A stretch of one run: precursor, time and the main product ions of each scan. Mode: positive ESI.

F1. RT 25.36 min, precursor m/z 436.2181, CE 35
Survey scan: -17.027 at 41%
418.021 100
404.279 67
421.191 52
248.872 48
408.238 32
380.913 31
354.396 30
420.040 28
427.217 26
355.100 22
335.200 19
347.856 18
374.745 16
213.140 15
337.145 15
360.065 15
365.200 14
413.916 13
195.171 13
341.104 13
391.132 13
208.159 12

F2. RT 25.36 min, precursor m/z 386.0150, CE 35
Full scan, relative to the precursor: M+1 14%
370.989 100
353.056 74
350.016 71
354.906 50
367.845 48
338.983 15
370.153 15
337.987 13
367.172 11
352.103 5
355.700 3
356.728 2

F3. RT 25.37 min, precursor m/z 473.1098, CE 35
429.027 100
267.026 78
387.145 59
369.077 40
309.083 17
279.163 11
339.025 9
276.999 6
216.958 6
368.314 5
258.934 3
455.135 3
326.990 2
260.942 2
351.099 2
411.111 2
385.096 2
175.060 2
228.950 1
285.125 1
321.088 1
225.131 1

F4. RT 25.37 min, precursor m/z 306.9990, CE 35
265.886 100
289.157 15
279.740 9
260.981 8
262.924 8
283.104 5
244.103 4
291.876 4
288.148 4
275.750 3
130.079 3
175.072 3
291.112 3
283.873 2
251.040 2
264.070 2
202.039 2
248.886 2
277.285 1
235.033 1
247.175 1
237.141 1

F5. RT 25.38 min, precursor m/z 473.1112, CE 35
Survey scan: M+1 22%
429.044 100
267.133 69
387.051 64
369.054 39
309.052 15
279.127 8
338.970 7
277.039 6
368.415 6
216.976 5
259.060 4
455.022 3
260.958 3
320.791 3
411.102 2
384.986 2
175.075 2
338.305 1
329.048 1
412.818 1
327.101 1
350.956 1

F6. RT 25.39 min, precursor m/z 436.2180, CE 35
418.124 100
195.178 81
421.167 53
395.008 33
192.197 31
426.725 28
404.133 26
224.217 24
390.356 20
422.163 20
361.361 19
357.902 19
408.407 19
380.857 18
353.014 14
315.352 13
392.237 13
388.461 11
315.998 10
368.331 10
377.673 10
289.120 10

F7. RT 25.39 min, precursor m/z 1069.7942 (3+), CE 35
1465.909 100
1032.713 95
1409.150 44
1548.085 34
1443.577 34
1026.677 25
1465.156 22
1442.848 19
1452.139 19
1456.887 18
1548.885 17
1023.175 16
1466.681 14
1358.186 13
1054.981 13
1387.087 12
1477.295 12
1539.559 12
1009.127 12
1416.002 11
1013.679 10
1000.017 10

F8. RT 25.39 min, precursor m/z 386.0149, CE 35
370.836 100
352.997 67
350.002 64
367.862 41
354.904 40
338.979 14
367.260 12
338.037 11
352.135 5
372.688 3
356.697 3
355.731 3
371.780 2

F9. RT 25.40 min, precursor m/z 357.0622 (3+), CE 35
339.014 100
340.945 13
325.056 11
342.996 2
358.846 1

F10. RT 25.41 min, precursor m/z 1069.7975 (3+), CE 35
1032.692 100
1466.073 66
1465.463 50
1548.453 45
1443.244 31
1451.812 25
1026.842 21
1358.232 21
1457.032 19
1409.549 18
1408.868 16
1023.238 16
1466.703 16
1415.953 15
1499.477 14
995.076 12
1549.110 12
1434.430 10
1539.565 9
1009.093 9
1534.015 9
1415.101 9

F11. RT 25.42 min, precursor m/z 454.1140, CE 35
219.189 100
348.154 42
324.887 41
308.090 14
251.135 12
179.107 8
380.024 8
201.977 7
378.897 7
162.110 2
436.118 2
285.007 2
330.138 1
272.933 1

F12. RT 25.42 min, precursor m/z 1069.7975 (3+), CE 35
1465.235 100
1032.267 88
1357.769 40
1022.783 24
1408.492 23
1547.428 23
1013.052 19
1442.542 19
1415.414 15
1000.134 15
1026.198 15
1456.183 12
1409.232 10
1443.170 10
1054.523 10
1416.186 10
1499.657 10
1035.872 9
1498.971 9
1218.516 9
998.219 8
1482.458 8

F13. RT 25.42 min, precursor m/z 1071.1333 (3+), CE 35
1033.373 100
1466.613 64
1465.911 57
1467.276 46
1032.600 40
1409.897 39
1443.769 34
1549.106 21
1055.470 21
1359.177 20
1549.755 20
1023.625 18
1027.074 14
1452.143 14
1358.305 14
1548.462 14
1500.094 13
1500.871 12
1009.652 11
1000.638 11
1360.682 10
1457.780 9

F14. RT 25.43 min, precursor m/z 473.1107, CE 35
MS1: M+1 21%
429.081 100
267.067 75
387.098 70
368.909 54
309.055 20
338.869 7
279.167 6
277.055 6
217.018 5
261.003 4
258.956 3
455.004 3
320.927 3
385.013 3
350.935 2
175.019 2
411.122 2
427.170 2
457.092 1
338.214 1
412.933 1
311.237 1

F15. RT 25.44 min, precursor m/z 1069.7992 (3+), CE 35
1032.804 100
1466.245 89
1465.539 51
1548.460 31
1443.648 25
1409.203 23
1442.926 18
1452.059 17
1054.917 17
1023.306 15
1009.739 14
1358.639 14
1026.516 13
1357.810 13
1499.335 12
1416.202 12
1451.379 11
1008.774 10
1464.912 9
1414.958 9
1500.048 9
1410.034 9

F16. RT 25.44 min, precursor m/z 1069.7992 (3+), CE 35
1465.353 100
1032.274 90
1408.696 31
1548.164 28
1442.717 26
999.757 21
1498.993 19
1547.511 19
1456.138 18
1022.902 16
1451.808 15
1026.256 14
1451.178 13
1499.692 13
1357.381 13
993.866 12
1035.949 12
1017.282 11
1358.002 11
1054.765 10
1009.121 10
1434.001 9

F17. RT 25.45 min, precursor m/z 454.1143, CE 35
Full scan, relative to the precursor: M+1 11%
219.122 100
348.097 46
325.059 36
251.146 12
308.116 11
179.151 11
378.962 7
202.116 7
380.085 6
162.110 3
273.162 2
436.068 2
305.122 1
330.213 1

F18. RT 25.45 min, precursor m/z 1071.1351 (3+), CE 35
1033.079 100
1466.738 87
1548.847 27
1409.683 25
1465.941 23
1055.567 18
1410.460 18
1023.858 18
1443.917 17
1500.763 15
1549.666 15
1467.675 13
1027.211 13
995.655 12
1033.884 12
1444.623 11
1000.644 11
977.924 9
1458.244 9
1452.580 9
1443.206 8
1010.281 8

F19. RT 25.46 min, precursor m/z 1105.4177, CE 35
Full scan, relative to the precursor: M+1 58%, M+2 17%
1073.173 100
667.432 45
666.579 26
757.142 25
911.112 20
943.136 18
601.369 18
1089.412 17
1086.661 17
919.279 16
721.063 15
789.158 13
771.350 13
911.715 12
618.396 12
925.322 12
883.168 11
1085.040 11
1030.156 11
739.510 10
639.367 8
951.337 8

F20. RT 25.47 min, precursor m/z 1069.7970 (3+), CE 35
1032.417 100
1465.746 100
1443.004 42
1408.976 31
1547.980 28
1451.321 23
1499.689 21
1026.543 18
1357.690 15
1218.682 13
1464.923 12
1548.738 11
1023.050 10
1416.399 10
1358.576 8
1456.479 8
1538.887 7
1055.125 7
1433.793 7
1303.585 7
977.147 7
1360.179 6

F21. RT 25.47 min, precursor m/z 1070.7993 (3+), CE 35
1032.942 100
1466.035 52
1466.825 46
1443.687 37
1549.226 25
1055.507 18
1452.408 16
1409.361 15
1027.047 15
1023.508 15
1548.539 14
1500.430 11
1358.262 10
1410.301 9
1344.739 9
1009.410 8
1457.773 8
1013.890 7
1361.111 7
1392.530 7
1037.030 7
940.385 6

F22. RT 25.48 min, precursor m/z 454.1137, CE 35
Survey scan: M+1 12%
219.064 100
348.125 45
324.880 38
308.082 12
378.994 9
179.129 9
250.985 9
202.092 6
380.118 6
161.990 3
436.008 2
330.117 2
273.100 1

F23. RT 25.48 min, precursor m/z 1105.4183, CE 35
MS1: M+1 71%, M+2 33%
1073.263 100
911.026 25
667.280 20
943.174 18
771.304 14
1086.505 13
789.326 12
982.244 10
721.203 9
757.233 9
951.462 8
753.210 8
950.248 8
1029.581 8
770.500 7
668.256 6
1066.518 6
919.248 6
649.452 5
709.611 5
601.773 5
359.250 5

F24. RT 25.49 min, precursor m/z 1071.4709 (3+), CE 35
1033.330 100
1466.991 97
1410.214 29
1549.738 28
1055.516 23
1548.972 23
1023.816 21
1443.869 20
1466.099 19
1027.483 18
1457.712 15
1009.198 14
1444.596 13
1358.722 12
1010.544 11
1000.656 11
1056.175 11
1452.319 11
1036.770 10
1359.807 10
1501.321 10
1037.967 10

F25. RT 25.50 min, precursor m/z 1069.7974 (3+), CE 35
1032.730 100
1466.236 88
1500.026 25
1409.453 25
1055.140 25
1548.915 23
1451.916 23
1442.920 19
1465.383 18
1456.832 18
1358.600 14
1443.753 12
1408.834 11
1023.161 10
1357.889 9
1036.424 8
1548.005 7
1360.530 7
1026.578 7
1434.757 6
1273.277 6
1049.221 6

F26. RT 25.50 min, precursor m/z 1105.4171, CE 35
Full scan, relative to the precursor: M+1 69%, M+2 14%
1073.208 100
911.216 72
789.129 71
943.224 39
753.283 36
951.202 30
919.246 23
950.353 19
721.271 18
725.390 18
1055.453 18
739.131 15
757.212 14
752.682 13
1086.753 12
487.262 12
636.125 12
982.334 10
668.241 10
650.270 9
1087.609 9
894.312 9

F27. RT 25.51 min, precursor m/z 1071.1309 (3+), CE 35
1466.326 100
1033.481 50
1467.139 50
1032.865 50
1549.414 36
1219.825 29
1409.714 28
1444.276 23
1443.441 18
1416.718 16
1457.124 16
1027.145 15
1358.540 15
1500.373 14
1023.352 13
1548.631 12
994.583 12
1000.362 12
1055.398 11
1457.981 11
1010.302 11
1036.923 10

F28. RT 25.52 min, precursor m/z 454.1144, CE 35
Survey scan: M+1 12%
219.065 100
348.144 43
324.877 35
308.143 11
179.106 11
251.030 10
380.010 7
378.995 7
202.036 6
162.096 3
273.119 2
221.858 1
436.255 1
330.162 1
439.876 1
217.198 1
147.023 1

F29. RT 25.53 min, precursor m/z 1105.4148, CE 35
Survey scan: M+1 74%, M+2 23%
1073.141 100
911.277 62
789.009 44
943.086 43
951.199 25
753.312 24
950.321 23
757.318 19
919.407 14
915.293 13
981.905 12
901.276 11
721.142 8
1055.146 8
635.940 8
771.149 7
725.287 7
790.412 6
739.196 6
819.922 6
879.253 6
818.308 5

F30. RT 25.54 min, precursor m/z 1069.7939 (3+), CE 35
1032.402 100
1465.365 99
1466.108 28
1408.732 25
1026.535 22
1451.470 21
1442.766 19
1548.127 17
1054.847 16
1023.064 15
1499.749 13
1409.452 12
1357.799 11
977.548 11
1415.684 11
1456.425 9
1416.348 8
1008.649 8
1272.780 6
1000.050 6
1400.266 6
939.592 6

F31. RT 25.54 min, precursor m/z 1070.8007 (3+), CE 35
1032.901 100
1465.856 78
1466.508 51
1548.406 24
1549.220 24
1409.846 22
1443.984 18
1457.082 15
1026.835 14
1055.382 14
1023.675 13
1499.966 13
1451.862 13
1467.169 12
1500.904 12
1408.975 12
1358.536 11
1443.288 11
1304.174 9
1009.258 9
1434.758 9
1429.650 8

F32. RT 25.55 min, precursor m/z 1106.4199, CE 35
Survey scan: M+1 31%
1074.253 100
754.315 25
912.282 23
943.953 22
951.312 16
789.777 14
758.270 12
1090.117 11
920.301 11
982.775 9
911.363 9
1073.068 9
894.385 8
757.122 8
981.867 7
952.116 7
667.368 6
762.063 6
788.909 6
919.485 6
1077.801 6
852.504 6

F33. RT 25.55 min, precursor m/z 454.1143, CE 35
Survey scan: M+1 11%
219.096 100
348.176 50
324.959 36
251.135 13
307.929 12
179.117 8
439.536 6
202.111 5
436.207 5
380.333 4
438.487 3
217.053 3
340.404 3
285.099 2
273.032 2
411.168 2
398.304 2
161.978 2
291.352 2
408.002 1
367.198 1
409.259 1

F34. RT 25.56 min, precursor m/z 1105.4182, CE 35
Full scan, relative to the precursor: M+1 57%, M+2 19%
1073.279 100
911.320 43
943.119 28
757.283 18
753.264 14
951.330 14
919.427 13
950.144 13
789.365 12
788.645 12
666.107 8
883.236 7
982.024 7
1055.408 7
721.268 7
918.767 7
667.275 7
915.109 6
771.422 6
893.355 5
1085.705 5
933.262 5

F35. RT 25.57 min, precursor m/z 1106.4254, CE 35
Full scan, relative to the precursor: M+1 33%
1074.389 100
912.375 39
944.250 24
911.263 23
919.850 20
1073.213 17
790.238 17
943.424 16
758.151 13
951.235 11
789.251 11
952.198 10
754.346 10
983.455 9
753.278 8
1056.173 7
722.174 7
721.284 7
1088.069 7
883.830 6
772.416 5
757.065 5

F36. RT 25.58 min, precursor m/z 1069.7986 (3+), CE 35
1032.683 100
1465.477 57
1466.374 54
1548.254 34
1443.593 26
1358.523 20
1500.030 19
1442.868 18
1023.585 16
1055.069 16
1477.361 16
1409.685 14
1416.305 13
1451.401 12
1408.998 12
1456.790 11
1022.957 9
1303.685 9
1452.123 9
968.389 8
1304.466 8
939.844 8

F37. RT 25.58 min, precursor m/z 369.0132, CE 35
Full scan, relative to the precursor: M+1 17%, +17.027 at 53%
154.956 100
215.045 36
112.911 8
137.004 6
353.025 5
197.125 4
153.081 2
351.121 2
327.251 1

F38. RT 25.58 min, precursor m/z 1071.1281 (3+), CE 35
1033.013 100
1466.032 63
1466.859 62
1548.886 40
1443.901 30
1055.401 23
1027.335 17
1410.162 17
1409.371 16
1358.364 15
1452.747 15
1000.396 12
1416.814 12
1359.133 12
1499.799 11
1009.218 10
1457.423 10
1033.750 9
1010.364 9
1026.709 9
1023.164 9
1549.751 9

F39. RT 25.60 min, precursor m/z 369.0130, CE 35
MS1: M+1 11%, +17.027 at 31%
154.909 100
215.000 27
112.910 8
137.021 5
353.022 5
197.089 2
153.001 2
351.210 2

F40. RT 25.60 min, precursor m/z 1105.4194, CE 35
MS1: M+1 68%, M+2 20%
1073.208 100
911.245 44
757.182 26
943.168 20
919.346 18
789.108 15
950.189 14
951.399 11
753.127 10
982.220 10
910.606 9
721.224 7
666.797 6
820.244 5
893.273 5
739.244 5
771.182 5
883.115 5
914.943 5
796.148 4
901.321 4
1089.327 4

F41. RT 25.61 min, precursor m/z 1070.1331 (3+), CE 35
1032.441 100
1465.425 95
1466.177 45
1408.902 41
1548.036 39
1442.792 36
1357.766 28
1026.441 23
1499.610 23
1451.621 21
1023.231 19
1008.472 17
1303.943 14
1434.310 13
1013.352 13
1343.920 13
1054.781 12
1036.855 12
1009.699 11
1000.263 11
1414.704 11
1409.604 11

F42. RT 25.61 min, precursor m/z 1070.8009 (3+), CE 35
1032.786 100
1466.289 74
1409.352 27
1465.483 26
1443.202 19
1500.158 17
1055.273 16
1026.792 16
1549.260 15
1548.191 14
1358.255 11
1457.466 9
1499.330 9
1451.908 9
1410.292 9
1000.692 8
1017.569 8
1416.880 8
1304.380 8
1467.191 8
1033.668 8
1361.683 7

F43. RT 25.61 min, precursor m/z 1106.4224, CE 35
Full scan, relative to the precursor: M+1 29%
1074.300 100
912.238 36
1073.168 24
951.281 24
758.304 15
911.160 15
983.225 14
944.412 13
789.310 11
952.132 11
790.227 9
943.687 9
757.311 7
884.058 7
919.335 6
920.281 6
982.316 6
858.505 5
1085.832 5
722.409 4
759.159 4
696.240 4

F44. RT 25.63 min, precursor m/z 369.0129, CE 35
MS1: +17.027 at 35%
154.951 100
215.023 33
113.000 9
353.057 8
137.047 6
197.104 5
324.220 2
153.125 2
351.193 2
322.976 1
302.957 1

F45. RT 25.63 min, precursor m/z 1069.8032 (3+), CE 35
1032.722 100
1466.155 92
1465.337 52
1548.511 40
1443.258 36
1409.030 33
1357.997 31
1055.138 29
1023.474 25
1026.391 19
1451.769 19
1500.217 16
1013.463 14
1547.703 13
1415.806 13
1416.577 13
1358.884 11
1037.282 11
1499.343 11
1409.776 10
1036.332 10
994.696 10

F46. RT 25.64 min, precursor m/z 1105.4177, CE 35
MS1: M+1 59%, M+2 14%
1073.163 100
911.181 56
757.350 21
950.295 19
919.240 18
943.370 14
982.282 13
788.208 8
789.191 6
666.371 6
739.294 6
951.232 6
667.395 5
883.323 5
721.224 5
901.365 4
668.446 4
746.338 4
1055.284 4
1086.768 3
771.088 3
753.046 3

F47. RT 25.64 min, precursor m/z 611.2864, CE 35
449.205 100
398.221 98
397.180 46
448.176 45
578.224 34
399.320 17
450.262 16
195.120 12
437.128 12
366.235 12
369.311 10
579.272 9
436.199 8
365.205 7
368.233 7
593.309 5
237.210 5
196.238 5
236.161 5
367.258 3
435.378 3
301.124 3

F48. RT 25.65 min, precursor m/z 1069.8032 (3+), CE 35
1465.408 100
1032.372 81
1548.115 31
1499.479 30
1443.024 27
1408.944 26
1415.846 18
1358.065 18
1456.602 15
1451.557 15
1026.229 13
1054.849 12
1023.005 11
999.875 11
1303.892 10
1272.975 10
1218.754 10
1360.429 10
1049.006 9
977.440 8
1016.900 8
1442.410 8

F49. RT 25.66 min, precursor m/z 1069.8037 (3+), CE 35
1032.630 100
1466.243 83
1465.473 46
1548.394 34
1409.202 31
1442.945 20
1055.390 19
1443.587 17
1000.061 14
1358.593 13
1026.486 11
1451.362 10
1499.954 10
1359.490 9
1054.769 9
1416.617 8
1037.288 8
1499.062 8
994.837 8
1031.738 8
1049.479 8
1549.343 8

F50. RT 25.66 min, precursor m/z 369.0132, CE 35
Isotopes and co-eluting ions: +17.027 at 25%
154.996 100
215.003 36
353.105 33
351.078 7
307.259 6
324.254 5
113.024 5
327.032 5
354.055 4
350.207 4
281.102 3
314.774 3
359.721 2
336.779 2
263.009 2
136.988 2
306.245 2
345.274 2
145.044 1
267.193 1
347.994 1
332.952 1

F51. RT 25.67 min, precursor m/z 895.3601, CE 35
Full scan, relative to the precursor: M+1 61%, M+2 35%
733.077 100
701.150 43
580.216 21
548.195 15
683.154 7
863.227 4
568.171 4
536.181 3
880.951 2
877.287 2
715.085 1
811.190 1
876.491 1

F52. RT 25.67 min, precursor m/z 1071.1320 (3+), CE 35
1033.014 100
1466.668 82
1465.934 63
1500.568 30
1548.885 29
1409.755 28
1444.274 23
1452.196 20
1358.715 20
1443.305 15
1549.701 12
1023.514 12
1033.818 11
1457.425 11
1360.754 11
1417.425 11
1416.549 10
999.679 9
1026.834 9
1467.621 9
1014.154 9
1000.666 9

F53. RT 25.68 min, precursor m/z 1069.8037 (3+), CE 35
1465.341 100
1032.253 98
1547.853 43
1443.060 22
1451.361 19
1408.351 18
1442.434 16
1499.051 15
1303.978 14
1456.334 14
1433.802 13
994.730 13
1414.276 12
1054.534 12
1026.181 12
1022.590 12
1343.707 12
1013.342 11
1357.422 11
1358.105 11
1409.055 10
999.388 10

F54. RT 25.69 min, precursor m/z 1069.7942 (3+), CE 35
1032.633 100
1466.171 91
1465.490 53
1548.598 47
1409.031 32
1055.114 26
1023.345 22
1442.983 17
1500.063 16
1358.028 16
1457.376 16
1443.728 15
1033.379 14
1026.780 14
1409.908 14
1304.459 14
1358.769 13
1452.084 12
1000.807 12
1009.079 12
1360.674 11
1017.474 11

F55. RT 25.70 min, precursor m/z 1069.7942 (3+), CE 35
1465.490 100
1032.230 66
1442.852 30
1408.816 30
1547.972 22
1357.894 16
1026.503 16
1451.573 15
1054.726 15
1415.933 15
1022.884 11
1499.717 10
1016.663 8
1547.293 8
1464.828 7
1013.378 7
1008.648 7
1498.948 7
1218.705 7
962.434 6
967.923 6
1456.221 6

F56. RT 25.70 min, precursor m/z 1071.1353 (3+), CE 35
1033.027 100
1466.575 52
1465.953 40
1549.205 26
1467.203 24
1443.954 24
1027.233 23
1055.636 20
1410.232 19
1452.598 16
1358.735 14
1409.365 14
1500.172 12
1023.873 11
1548.469 10
1009.501 10
1000.521 9
1417.187 9
1500.919 9
1359.702 8
1013.845 8
1416.276 7

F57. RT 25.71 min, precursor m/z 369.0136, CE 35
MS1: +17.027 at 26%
154.917 100
214.964 36
352.898 33
326.980 12
351.167 11
137.030 7
112.911 6
325.223 6
350.329 6
354.123 5
280.913 5
355.201 4
309.163 3
153.098 3
327.925 3
323.369 3
322.684 3
359.758 3
279.060 3
196.949 3
177.108 2
337.064 2

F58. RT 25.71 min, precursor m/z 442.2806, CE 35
306.174 100
288.147 5
427.098 2
304.172 2
270.276 2
144.109 2
424.104 1

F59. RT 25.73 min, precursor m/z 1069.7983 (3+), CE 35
1465.700 100
1032.738 88
1409.114 26
1548.540 23
1466.705 23
1358.002 21
1452.065 21
1026.755 20
1499.811 19
1054.933 19
1547.840 18
1031.714 16
1443.498 14
1415.806 13
1055.578 12
1451.357 12
1218.964 11
1304.209 10
1008.890 10
1457.198 9
1036.818 9
1416.787 9

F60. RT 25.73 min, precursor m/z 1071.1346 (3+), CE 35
1033.057 100
1466.825 64
1465.978 56
1443.706 28
1549.284 25
1409.728 23
1548.543 19
1023.422 15
1416.867 12
1358.247 11
1359.167 11
1055.697 11
1452.711 11
1451.950 10
1500.845 9
1009.305 8
1027.413 8
1499.929 7
1457.003 7
1055.004 7
1434.672 7
1304.322 7

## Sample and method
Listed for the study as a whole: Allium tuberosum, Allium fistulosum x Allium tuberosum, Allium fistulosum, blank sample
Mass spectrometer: LTQ-FT (Thermo Fisher Scientific)
This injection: cultivar: Nakamidori; organism: Allium fistulosum x Allium tuberosum; tissue: leaf
Study: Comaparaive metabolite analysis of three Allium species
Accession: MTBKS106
